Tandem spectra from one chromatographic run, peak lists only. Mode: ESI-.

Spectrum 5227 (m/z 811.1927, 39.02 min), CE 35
{"peaks": [[415.3329,2.6],[445.2662,2.5],[456.1035,2.4],[565.1385,2.3],[570.1152,2.3],[605.3599,92.8],[614.5053,5.5],[634.1889,4.6],[635.4630,2.8],[677.7819,2.6],[678.4623,2.6],[681.1528,6.9],[695.3212,2.2],[696.4518,4.6],[731.4612,2.1],[748.2431,2.7],[751.2031,3.0],[766.9850,100.0],[775.4049,2.4],[790.1837,2.9],[792.4368,6.6],[793.5109,5.5]]}

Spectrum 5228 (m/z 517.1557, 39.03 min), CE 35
{"peaks": [[174.9927,2.6],[179.0569,2.4],[193.0291,3.0],[235.1078,3.4],[337.1189,5.1],[341.2292,26.3],[355.0371,3.1],[455.1811,7.4],[473.3004,100.0],[499.2139,39.5]]}

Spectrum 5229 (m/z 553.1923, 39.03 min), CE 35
{"peaks": [[193.0560,20.3],[195.1060,3.4],[327.2107,5.6],[341.2234,32.8],[357.1862,11.6],[375.2154,27.7],[389.1525,100.0],[391.2592,12.1],[415.1602,2.3],[509.1578,6.3],[535.3539,2.6]]}

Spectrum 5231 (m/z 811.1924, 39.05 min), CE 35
{"peaks": [[294.0592,2.0],[331.2989,3.5],[415.1362,5.3],[593.3401,3.5],[605.3987,80.8],[606.3498,2.1],[614.0937,5.3],[631.6319,4.1],[648.6595,3.6],[696.2859,6.6],[723.4963,3.0],[739.2410,2.1],[766.5662,11.8],[767.2433,100.0],[777.6104,4.0],[778.5361,5.9],[792.8021,7.2],[793.5936,11.1],[801.8982,4.0]]}

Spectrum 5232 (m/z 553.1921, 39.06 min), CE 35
{"peaks": [[193.1254,17.6],[195.0473,3.6],[327.1436,3.5],[341.1440,31.7],[357.1743,10.0],[370.9708,2.4],[375.1511,22.6],[389.1801,100.0],[391.1162,15.1],[433.1747,2.4],[509.3262,6.4]]}

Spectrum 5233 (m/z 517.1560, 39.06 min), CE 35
{"peaks": [[193.0685,2.8],[235.2066,2.1],[277.1233,2.1],[337.2502,7.4],[341.2448,22.7],[355.2828,2.1],[455.2827,7.3],[473.3460,100.0],[499.3244,31.1]]}

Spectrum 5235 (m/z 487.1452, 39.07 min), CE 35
{"peaks": [[157.1260,5.6],[175.0164,9.9],[197.0020,13.5],[251.1509,4.3],[269.0903,19.7],[312.9737,3.6],[325.2067,4.9],[337.0529,8.7],[358.2813,4.0],[365.4049,7.7],[383.2756,100.0],[401.2477,19.4],[419.4127,4.0],[425.2324,7.7],[427.3119,36.7],[441.3289,10.7],[442.4013,5.4],[443.1897,8.3],[445.3517,10.0],[451.2838,6.4],[468.2491,6.0],[469.2763,23.8]]}

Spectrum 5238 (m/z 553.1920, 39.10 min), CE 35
{"peaks": [[193.0852,17.8],[195.1241,3.2],[327.2880,7.8],[341.1680,28.2],[357.1694,9.3],[371.1074,2.7],[375.0880,39.2],[377.1917,4.9],[389.1755,100.0],[391.2183,8.0],[433.0609,2.7],[463.1526,2.5],[509.2676,6.8],[535.2173,5.5]]}

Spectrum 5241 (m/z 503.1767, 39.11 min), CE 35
{"peaks": [[157.1532,5.8],[163.1721,6.9],[179.0217,19.2],[179.8946,11.3],[180.9792,5.1],[193.0734,10.6],[221.0166,36.0],[235.1962,9.5],[263.2136,4.3],[263.9341,4.4],[311.3349,4.2],[325.2467,66.0],[337.1732,4.2],[343.0784,18.8],[373.3884,12.2],[381.2419,4.7],[393.3550,4.0],[423.2033,100.0],[445.3214,8.6],[459.1563,48.6],[475.2379,19.0],[487.1501,57.8]]}

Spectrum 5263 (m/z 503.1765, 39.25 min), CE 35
{"peaks": [[156.9188,12.6],[160.9861,24.4],[163.1904,13.0],[163.9211,12.9],[175.0527,16.8],[178.9845,95.8],[221.0242,60.9],[262.8851,73.8],[304.6756,11.3],[327.1070,39.2],[337.1690,24.9],[341.2737,41.9],[355.1311,42.2],[383.0292,19.1],[421.1650,14.9],[421.8222,15.6],[423.2568,27.1],[443.2215,39.9],[445.2389,24.9],[459.2812,100.0],[467.2584,24.8],[485.3647,30.3]]}

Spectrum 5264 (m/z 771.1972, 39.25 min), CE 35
{"peaks": [[271.0823,9.0],[433.2049,8.2],[591.2589,24.2],[609.2612,100.0],[633.2687,2.2],[651.2200,4.8]]}

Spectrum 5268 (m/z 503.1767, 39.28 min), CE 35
{"peaks": [[157.0554,61.4],[161.0639,45.7],[178.9931,60.0],[221.1424,70.1],[262.8034,39.3],[287.1280,21.4],[307.1810,13.0],[323.2707,17.6],[327.1056,100.0],[337.0356,45.1],[339.2497,31.2],[355.1799,74.7],[397.0714,14.9],[421.4136,66.9],[423.2949,20.8],[431.2825,17.3],[443.0195,30.5],[445.3099,89.0],[457.1960,47.3],[459.1978,98.2],[467.1789,64.8],[485.2667,76.7]]}

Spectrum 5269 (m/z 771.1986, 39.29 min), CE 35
{"peaks": [[271.1408,9.9],[433.2394,8.8],[591.2610,27.5],[609.3035,100.0],[633.2411,2.9],[651.2585,6.6]]}

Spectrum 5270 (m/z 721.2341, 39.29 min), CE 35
{"peaks": [[296.0712,2.2],[301.2824,2.9],[311.1168,100.0],[361.2202,14.9],[409.1538,38.0],[507.3301,10.1],[513.3095,2.5],[559.2722,13.9],[583.1646,2.6],[677.3513,3.0],[702.5838,2.4]]}

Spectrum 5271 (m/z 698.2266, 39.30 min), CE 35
{"peaks": [[279.2068,7.4],[280.1123,5.8],[297.1617,8.4],[298.2138,7.5],[309.2052,36.7],[310.1920,38.6],[311.1526,40.3],[312.1809,13.8],[313.2713,10.2],[314.3410,5.9],[324.1620,28.6],[325.1749,23.8],[326.1809,23.1],[327.2363,81.3],[328.2366,83.2],[329.2184,72.4],[330.2386,9.9],[339.1288,99.4],[340.1478,100.0],[341.2148,95.1],[342.2878,14.4],[679.3137,7.0]]}

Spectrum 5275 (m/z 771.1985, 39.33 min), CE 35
{"peaks": [[271.0974,11.2],[433.1927,6.4],[591.2991,24.5],[609.2261,100.0],[633.2690,2.1],[651.2759,7.3]]}

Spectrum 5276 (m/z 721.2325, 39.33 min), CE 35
{"peaks": [[296.1314,2.5],[311.2076,100.0],[361.1455,10.5],[409.2250,34.7],[507.3387,10.8],[511.2885,2.5],[513.3191,3.1],[559.2720,10.5],[583.4571,2.5],[702.1813,2.4]]}

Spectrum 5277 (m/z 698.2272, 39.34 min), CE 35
{"peaks": [[279.2486,8.6],[280.3281,8.1],[294.2397,8.0],[297.2402,10.1],[299.1401,6.9],[309.1830,38.8],[310.1396,40.4],[311.2029,36.3],[312.1662,9.3],[313.1865,9.2],[324.1895,32.3],[325.1935,26.9],[326.1931,26.0],[327.2448,90.6],[328.2089,75.6],[329.1602,83.7],[330.2145,16.0],[339.1523,79.8],[340.1990,100.0],[341.2238,87.3],[342.1717,19.6],[679.3024,7.4]]}

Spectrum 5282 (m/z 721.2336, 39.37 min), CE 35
{"peaks": [[301.3060,4.7],[311.1687,100.0],[361.2070,16.1],[409.2521,27.6],[507.2980,10.4],[513.1336,4.1],[559.2634,10.6],[583.3342,4.2],[677.2955,3.8],[703.1664,2.3]]}

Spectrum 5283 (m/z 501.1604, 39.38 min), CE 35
{"peaks": [[142.8817,3.9],[161.0276,12.3],[176.9927,3.4],[178.9603,80.4],[221.0634,82.2],[245.1677,6.0],[262.7521,100.0],[308.0960,5.3],[313.2647,3.4],[333.0880,6.4],[338.9755,7.0],[341.0529,3.3],[357.3305,8.8],[369.3488,6.5],[399.1898,3.2],[413.1198,3.5],[415.1858,3.4],[441.1222,11.4],[455.2165,7.6],[457.1559,18.1],[463.3098,3.2],[483.4428,8.4]]}

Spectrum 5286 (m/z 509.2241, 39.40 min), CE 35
{"peaks": [[175.0420,2.2],[333.2889,3.7],[449.4410,4.2],[463.2465,100.0],[465.1765,4.3],[491.2458,6.0]]}

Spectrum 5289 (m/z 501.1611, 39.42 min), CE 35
{"peaks": [[142.8821,6.6],[159.1253,11.4],[160.9491,23.3],[178.9055,72.1],[221.0894,100.0],[262.9357,86.0],[295.9005,4.2],[308.1777,9.1],[309.1646,3.6],[313.3716,4.7],[323.1553,5.4],[357.2296,7.4],[369.3266,4.6],[399.0882,8.6],[403.1546,3.9],[441.3772,7.0],[455.3542,7.7],[457.1811,14.1],[464.1140,5.3],[465.4277,9.8],[482.1473,3.5],[483.2029,3.3]]}

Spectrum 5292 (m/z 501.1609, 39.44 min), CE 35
{"peaks": [[142.9472,4.7],[159.0345,6.1],[161.0590,18.8],[173.2134,2.5],[176.9784,3.5],[179.0292,77.8],[201.0371,4.7],[221.0909,100.0],[243.1195,3.2],[262.9486,79.9],[308.2991,11.7],[309.1318,4.4],[341.2614,4.1],[354.6796,4.1],[357.3118,2.5],[381.2309,2.9],[415.2487,2.8],[455.3462,2.8],[457.3638,8.0],[459.2232,7.4],[462.7703,2.5],[483.3489,13.4]]}

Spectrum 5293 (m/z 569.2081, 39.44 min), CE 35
{"peaks": [[313.0698,3.2],[331.1647,3.4],[377.1626,2.9],[393.4154,6.9],[407.1558,4.2],[417.2098,3.0],[461.3350,3.1],[480.3108,3.2],[487.3412,5.2],[509.5325,6.0],[523.1962,10.5],[525.3860,100.0],[549.5973,2.1],[551.4564,6.2]]}

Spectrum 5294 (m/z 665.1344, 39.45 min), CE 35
{"peaks": [[219.1928,3.1],[246.9981,7.7],[288.2729,2.4],[291.1042,5.6],[297.0743,14.4],[306.2176,3.0],[309.3162,14.3],[329.1429,12.1],[335.0130,54.8],[421.0709,3.1],[489.3892,2.1],[503.2097,6.4],[507.3746,2.0],[515.2462,100.0],[577.2962,4.9],[578.3840,2.4],[579.3201,3.8],[620.2227,7.4],[621.3376,2.7],[645.6885,3.4],[647.2567,6.9],[650.1536,3.0]]}

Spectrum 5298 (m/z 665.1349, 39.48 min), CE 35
{"peaks": [[232.1502,2.3],[247.0465,4.8],[294.2237,2.1],[297.0918,8.3],[306.2010,2.2],[309.2934,4.5],[329.2757,7.0],[335.0292,66.8],[421.3387,2.6],[459.2809,2.1],[488.7430,2.0],[503.1156,6.7],[515.1560,100.0],[578.2658,2.3],[620.3450,7.6],[621.2757,3.9],[647.3950,4.1],[650.3860,3.0]]}

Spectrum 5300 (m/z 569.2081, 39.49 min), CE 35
{"peaks": [[267.1706,3.3],[351.3075,2.9],[357.1107,3.4],[375.3853,5.5],[380.1121,2.6],[389.0293,7.2],[407.0818,9.1],[431.1547,2.2],[507.1107,2.0],[509.2859,13.1],[510.6555,2.2],[521.2595,4.3],[523.1890,5.2],[525.3160,100.0],[527.2300,11.7],[539.2073,2.0],[550.2277,3.2],[551.2949,21.1]]}

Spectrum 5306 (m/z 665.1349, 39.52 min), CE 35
{"peaks": [[247.1179,7.9],[253.0354,3.8],[279.1329,2.6],[291.0397,7.1],[294.2646,4.3],[297.2040,7.3],[306.1937,2.2],[309.2237,11.7],[329.1489,7.0],[334.9831,75.6],[421.1354,2.4],[503.2704,7.8],[515.1343,100.0],[577.3000,2.5],[589.1297,2.0],[602.0390,2.0],[603.1323,4.8],[620.2576,4.8],[621.2918,2.5],[643.3705,2.1],[647.4593,3.2],[650.1828,3.6]]}

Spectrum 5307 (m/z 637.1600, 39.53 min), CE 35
{"peaks": [[413.2888,93.8],[431.2574,42.2],[474.3197,2.4],[475.3475,3.7],[499.3240,2.0],[513.1871,100.0],[606.9791,2.3],[618.2209,2.2]]}

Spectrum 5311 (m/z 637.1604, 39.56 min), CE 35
{"peaks": [[413.2685,100.0],[414.2536,4.0],[431.1429,44.7],[475.3066,8.8],[487.6924,2.0],[513.1252,92.6],[515.3262,4.0],[555.3477,2.2],[593.3335,3.6]]}

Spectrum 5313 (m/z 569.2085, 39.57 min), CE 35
{"peaks": [[203.1990,15.4],[270.9799,67.1],[288.9434,35.8],[319.2628,70.4],[363.2581,21.7],[369.0561,26.7],[393.3438,69.5],[395.2828,29.7],[405.1910,18.7],[411.2902,39.6],[437.1926,19.5],[461.5068,15.4],[507.2914,30.0],[509.7621,47.5],[521.4742,19.6],[523.5023,71.5],[525.4302,39.4],[527.3907,97.6],[533.4699,22.5],[539.4977,17.6],[551.3449,100.0],[554.4779,75.2]]}

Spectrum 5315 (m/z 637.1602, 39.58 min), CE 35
{"peaks": [[413.2658,100.0],[414.3223,2.3],[431.2634,42.1],[475.2493,9.6],[513.1217,85.0],[593.2559,6.5],[619.5974,3.3]]}

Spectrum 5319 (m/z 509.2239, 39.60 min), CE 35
{"peaks": [[391.3735,2.5],[464.1888,100.0],[466.3781,2.4],[492.4459,4.4]]}

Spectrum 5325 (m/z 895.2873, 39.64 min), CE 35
{"peaks": [[411.2051,29.1],[437.1237,19.7],[509.1959,34.4],[539.3187,54.1],[557.3799,19.3],[565.3255,35.4],[667.3189,28.4],[669.4365,61.3],[671.4201,20.9],[697.7763,35.4],[732.9442,43.6],[754.2523,33.2],[763.7331,70.7],[769.1698,22.9],[805.2766,33.8],[809.1299,35.4],[820.9975,19.3],[851.1315,100.0],[858.5060,30.0],[859.4563,21.5],[876.6846,85.3],[877.5579,26.0]]}

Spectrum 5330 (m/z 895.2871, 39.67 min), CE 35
{"peaks": [[347.3486,19.5],[388.3314,40.6],[417.2219,21.5],[505.2676,26.5],[509.3584,36.4],[557.3409,29.5],[582.0668,30.6],[603.2858,60.1],[620.3155,22.9],[621.1274,34.1],[733.2192,37.0],[766.3986,31.9],[801.6894,30.8],[807.9672,36.4],[833.6013,36.7],[849.1906,21.7],[850.4686,26.9],[858.4707,42.8],[872.8359,36.3],[876.2062,63.9],[877.2307,100.0],[877.9225,41.5]]}

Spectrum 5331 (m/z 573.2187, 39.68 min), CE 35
{"peaks": [[171.1550,4.1],[191.2266,5.2],[193.0752,6.1],[198.9766,4.6],[216.9133,8.6],[235.1864,100.0],[277.1965,17.0],[337.1224,50.1],[359.0142,3.9],[401.1760,7.0],[413.2946,6.8],[431.2123,15.2],[433.2831,8.2],[441.0577,4.3],[445.1761,7.3],[485.3794,9.7],[513.2516,11.6],[526.7944,4.2],[527.4960,7.8],[529.3631,12.7],[537.3033,3.8],[555.2189,28.0]]}

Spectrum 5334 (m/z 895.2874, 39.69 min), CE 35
{"peaks": [[272.0627,34.3],[361.4249,27.1],[389.2371,19.9],[478.4309,16.2],[509.6619,91.8],[518.2594,39.6],[539.0805,37.1],[550.2578,39.6],[557.3539,53.3],[561.0389,29.3],[563.3620,15.3],[568.5272,19.3],[593.2302,26.0],[619.5674,34.3],[687.1875,16.7],[741.3229,46.0],[765.0599,86.6],[807.5144,100.0],[835.4389,59.1],[850.6679,33.3],[876.3832,78.6],[877.6671,35.7]]}

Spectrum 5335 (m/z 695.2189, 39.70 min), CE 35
{"peaks": [[263.1605,2.5],[279.2433,3.4],[281.2496,2.8],[291.0690,2.1],[294.1825,2.5],[297.1027,8.5],[309.1394,36.8],[312.2401,7.5],[324.1942,24.1],[327.2044,93.8],[337.1968,3.8],[339.2618,100.0],[357.2781,5.3],[607.4392,6.1],[650.3228,2.1],[651.4662,2.4],[677.3370,4.5]]}

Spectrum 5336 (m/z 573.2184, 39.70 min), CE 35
{"peaks": [[201.0981,7.5],[217.0681,7.7],[235.1871,100.0],[275.1272,2.5],[277.1304,5.8],[301.0935,4.8],[319.1792,2.8],[337.1698,33.6],[385.0168,3.1],[401.2078,8.7],[413.1839,6.5],[431.2643,24.2],[432.2576,8.4],[433.3109,9.5],[435.3050,4.6],[445.3083,10.7],[481.3459,2.5],[485.1444,5.6],[527.2554,13.3],[529.3227,3.6],[555.3522,8.7],[558.7663,2.4]]}

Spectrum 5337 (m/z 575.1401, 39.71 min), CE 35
{"peaks": [[173.1071,18.3],[184.8943,92.4],[193.0270,70.9],[235.1128,54.6],[236.2293,100.0],[237.0859,17.9],[301.0828,40.0],[337.0343,20.1],[338.3569,36.5],[369.1591,20.2],[375.1959,22.5],[389.1335,19.1],[429.0376,29.3],[436.8618,23.9],[447.2263,18.4],[468.3209,24.0],[485.9742,19.3],[487.3189,17.1],[515.4767,28.0],[531.3869,23.4],[556.4388,48.5],[557.3890,27.5]]}

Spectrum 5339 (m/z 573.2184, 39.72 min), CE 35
{"peaks": [[203.1227,6.6],[235.2011,43.9],[248.9959,7.1],[277.1252,17.1],[299.2443,6.9],[318.9762,7.3],[337.2405,60.7],[357.4143,4.9],[401.1091,16.7],[413.2822,50.2],[431.2932,100.0],[433.2806,6.3],[445.2859,21.0],[471.5365,4.9],[485.0822,11.8],[494.3693,7.6],[500.8627,8.4],[513.2466,9.4],[527.3273,19.1],[529.3396,9.1],[554.7224,16.1],[555.3738,17.3]]}

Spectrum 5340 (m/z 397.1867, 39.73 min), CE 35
{"peaks": [[261.2167,2.1],[335.2388,100.0],[353.2862,4.7],[361.2534,5.6],[379.2552,92.0]]}

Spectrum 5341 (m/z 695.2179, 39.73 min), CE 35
{"peaks": [[278.1709,2.1],[279.1399,3.9],[283.1548,2.3],[293.2410,2.2],[294.2390,4.1],[297.1657,6.4],[308.1962,2.0],[309.1256,31.6],[312.2274,8.6],[324.1254,31.7],[325.2145,2.0],[327.1288,85.3],[337.2438,4.7],[339.2562,100.0],[357.1352,4.7],[413.1915,3.3],[429.2538,2.6],[607.3159,11.8],[651.3612,3.1],[677.4737,5.5]]}

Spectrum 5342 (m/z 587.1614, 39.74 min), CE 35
{"peaks": [[193.0843,17.0],[242.9979,12.0],[249.0896,8.2],[311.1041,8.3],[319.9088,5.5],[346.2234,7.4],[371.4019,8.8],[375.1721,7.4],[376.7308,12.5],[411.2125,54.8],[417.3019,100.0],[419.0454,5.8],[442.7725,8.0],[466.5335,9.1],[499.4044,22.2],[500.0394,5.4],[527.1304,10.4],[545.3444,5.2],[556.2102,18.4],[557.1242,6.8],[568.6608,9.2],[569.4978,26.6]]}

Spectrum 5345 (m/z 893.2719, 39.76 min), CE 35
{"peaks": [[355.8722,12.5],[405.4879,17.8],[485.7997,17.2],[491.0598,18.9],[493.2277,37.7],[506.5513,15.7],[507.5350,28.8],[564.7893,20.5],[583.4481,21.9],[619.1313,22.1],[620.0812,37.7],[636.6946,36.2],[637.8783,15.9],[700.3729,12.5],[725.2702,13.2],[731.2527,34.1],[764.3519,30.6],[806.4506,18.2],[847.8564,39.3],[850.3034,15.9],[874.4536,30.2],[875.2142,100.0]]}

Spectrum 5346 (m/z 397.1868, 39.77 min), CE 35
{"peaks": [[335.2567,100.0],[353.3647,5.6],[361.3199,4.2],[379.2298,88.2]]}

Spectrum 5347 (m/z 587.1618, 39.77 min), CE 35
{"peaks": [[225.0967,12.3],[230.1094,12.1],[373.2484,10.6],[375.3502,28.2],[397.2198,15.7],[399.3251,12.8],[410.8903,64.0],[417.2980,69.6],[420.3450,11.0],[425.0704,11.5],[460.1370,13.7],[490.4743,17.0],[499.2408,17.6],[525.3874,40.7],[527.2161,19.5],[539.1772,12.5],[543.0947,44.0],[545.2160,17.7],[551.4095,43.0],[555.3881,21.8],[568.4683,33.4],[569.4416,100.0]]}

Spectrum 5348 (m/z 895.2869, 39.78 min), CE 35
{"peaks": [[278.2579,18.9],[356.0044,66.3],[491.5212,21.5],[509.3871,57.5],[510.3243,91.1],[527.3810,18.5],[557.4961,47.6],[585.3682,26.3],[586.3391,25.8],[698.2922,22.9],[699.1410,35.5],[714.0745,24.2],[715.7773,89.6],[720.4706,23.8],[726.9000,89.9],[734.4717,20.3],[802.5793,24.1],[816.4531,44.5],[834.4964,45.0],[852.2993,23.5],[860.2480,81.8],[877.9324,100.0]]}

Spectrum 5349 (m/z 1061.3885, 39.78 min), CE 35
{"peaks": [[351.2632,25.0],[639.5179,9.2],[684.2499,10.8],[971.6841,26.3],[1017.2640,100.0]]}

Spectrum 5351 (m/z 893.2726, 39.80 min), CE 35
{"peaks": [[296.3439,27.5],[309.3240,37.6],[363.0392,51.8],[385.2325,56.6],[387.3303,50.6],[443.1747,64.2],[619.4374,100.0],[620.2289,76.8],[699.3549,33.2],[730.4875,49.4],[731.3499,59.0],[737.3474,41.4],[764.3317,93.8],[769.8282,36.1],[806.3751,54.6],[813.4222,31.3],[822.3549,24.2],[831.3022,97.9],[832.0883,33.0],[848.4415,33.7],[849.3107,65.0],[875.1797,32.3]]}

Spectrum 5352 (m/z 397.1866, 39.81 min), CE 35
{"peaks": [[335.2651,100.0],[353.3357,4.6],[361.3330,5.5],[379.2405,90.1]]}

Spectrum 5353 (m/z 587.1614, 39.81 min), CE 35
{"peaks": [[308.2266,7.0],[341.1724,6.3],[344.2173,4.0],[373.0579,6.0],[379.0290,3.5],[396.9026,7.7],[399.2767,13.7],[411.2095,46.1],[417.3123,100.0],[418.2715,4.6],[439.2005,4.4],[453.4903,9.2],[491.1170,4.6],[499.4448,17.3],[505.4106,4.4],[525.1855,3.2],[529.3000,16.6],[543.2535,27.3],[550.7387,16.6],[568.3572,15.2],[569.3049,39.6],[577.1373,3.7]]}

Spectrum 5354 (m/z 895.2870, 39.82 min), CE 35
{"peaks": [[361.3000,51.4],[417.4766,46.0],[495.1315,32.5],[509.1718,80.1],[510.2318,37.5],[518.3782,42.3],[526.0568,46.5],[563.5438,62.6],[585.3980,28.5],[604.4330,23.1],[605.1208,35.6],[734.1639,23.8],[753.0747,35.3],[755.1107,39.4],[765.6279,31.5],[775.6336,24.2],[809.2568,23.3],[852.0973,90.9],[852.7612,55.0],[859.3640,47.3],[877.5112,100.0],[878.5840,40.8]]}

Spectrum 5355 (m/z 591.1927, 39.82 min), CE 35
{"peaks": [[231.0354,12.9],[380.9730,14.8],[415.3390,100.0],[417.1967,12.5],[419.3487,49.1],[436.2499,14.4],[461.4218,12.7],[473.3366,6.5],[476.0887,5.8],[489.5170,13.2],[501.0494,31.5],[503.1533,7.3],[529.1462,10.0],[531.5937,21.2],[545.2548,98.4],[547.1432,39.4],[561.4615,20.9],[563.2252,4.9],[569.0099,11.9],[573.3634,22.7]]}

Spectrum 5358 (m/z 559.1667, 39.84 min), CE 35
{"peaks": [[238.9247,5.6],[321.2026,10.7],[325.2406,11.3],[337.2104,14.6],[340.9505,4.9],[345.0596,22.9],[349.3547,12.5],[355.2184,18.6],[359.1732,100.0],[383.1127,10.4],[426.9165,5.1],[429.2996,26.2],[431.2330,27.8],[454.3907,10.6],[455.1776,11.8],[469.4136,6.9],[497.3661,13.7],[501.2352,33.2],[513.1375,9.9],[513.7932,8.2],[515.2042,12.3],[541.1437,42.0]]}

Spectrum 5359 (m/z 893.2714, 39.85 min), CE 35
{"peaks": [[285.1559,46.8],[313.0226,18.5],[347.3966,18.4],[443.1595,56.4],[479.5577,39.2],[502.7401,18.4],[507.0967,43.4],[520.9415,24.9],[537.3259,26.0],[554.5914,21.3],[566.3287,64.0],[585.7679,25.5],[620.5106,69.9],[731.2264,78.8],[746.1349,78.9],[764.3596,100.0],[768.7850,41.9],[829.2076,19.2],[849.1823,51.1],[857.3874,17.9],[874.5583,20.9],[875.2844,68.9]]}

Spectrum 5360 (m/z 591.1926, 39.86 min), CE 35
{"peaks": [[174.8233,16.7],[231.0084,12.9],[243.1824,6.3],[253.0647,12.5],[287.1602,17.3],[297.3080,10.1],[385.4459,7.7],[390.3538,9.2],[400.3943,6.2],[404.3974,6.8],[405.1450,10.6],[415.3751,32.8],[417.2656,9.8],[429.3278,6.9],[445.4495,9.3],[473.4960,6.8],[501.1648,10.8],[527.5964,7.9],[545.2513,100.0],[547.4066,7.3],[561.2953,12.9],[573.0182,31.6]]}

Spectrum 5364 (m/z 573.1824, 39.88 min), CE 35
{"peaks": [[235.1806,29.2],[277.0502,2.5],[291.1574,2.9],[337.2122,10.8],[413.2289,41.8],[431.1913,100.0],[432.1488,5.0],[435.1952,14.4],[445.3192,3.8],[513.3359,2.1],[527.2666,2.8],[529.2953,2.4],[555.3863,4.8]]}

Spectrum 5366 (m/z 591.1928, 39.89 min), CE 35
{"peaks": [[254.1173,2.4],[411.1867,3.1],[415.3635,2.8],[417.1907,6.2],[418.9119,3.4],[419.5167,2.1],[463.5465,5.1],[484.2550,3.4],[501.0875,13.7],[511.1092,3.8],[523.0728,2.8],[527.1170,5.8],[529.3448,4.4],[545.3002,100.0],[547.1307,28.1],[555.2906,4.4],[572.3068,8.1],[573.4594,25.0]]}

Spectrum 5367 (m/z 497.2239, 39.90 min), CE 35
{"peaks": [[157.0447,9.0],[161.1385,15.0],[173.1628,5.7],[174.9992,30.5],[317.1778,11.9],[321.1606,62.2],[331.3753,4.5],[335.2329,100.0],[363.2111,5.2],[365.2793,9.1],[379.4012,11.7],[393.7443,7.2],[405.0667,11.6],[407.2257,8.7],[411.3588,6.0],[417.3125,22.8],[435.3653,4.8],[437.2740,48.1],[452.3509,10.7],[453.2968,19.0],[461.1325,23.9],[479.1974,71.2]]}

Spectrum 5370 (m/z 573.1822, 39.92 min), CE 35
{"peaks": [[235.1329,14.1],[277.1583,3.7],[333.1999,2.1],[337.2108,5.9],[413.2278,38.7],[431.2307,100.0],[432.2787,2.5],[435.3057,22.7],[445.1473,2.6],[555.3005,5.2]]}

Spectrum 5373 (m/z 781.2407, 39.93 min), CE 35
{"peaks": [[369.2324,2.3],[413.2714,3.6],[533.3207,100.0],[574.4474,2.4],[575.1817,3.0],[693.1619,8.9],[702.2085,2.9],[736.8395,12.0],[737.5292,5.0],[744.6581,4.2],[763.3268,2.9],[771.4107,3.1]]}

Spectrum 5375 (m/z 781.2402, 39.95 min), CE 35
{"peaks": [[412.9788,2.5],[533.2378,100.0],[575.4247,8.8],[605.1627,2.0],[693.2551,14.7],[736.9205,12.9],[737.6044,2.5],[763.3250,2.2]]}

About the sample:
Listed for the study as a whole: Petroselinum crispum, blank sample
MS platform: LTQ-FT (Thermo Fisher Scientific)
Sample: cultivar: Paramount; tissue: root; organism: Petroselinum crispum
Project: LC-MS analysis of parsley
Accession: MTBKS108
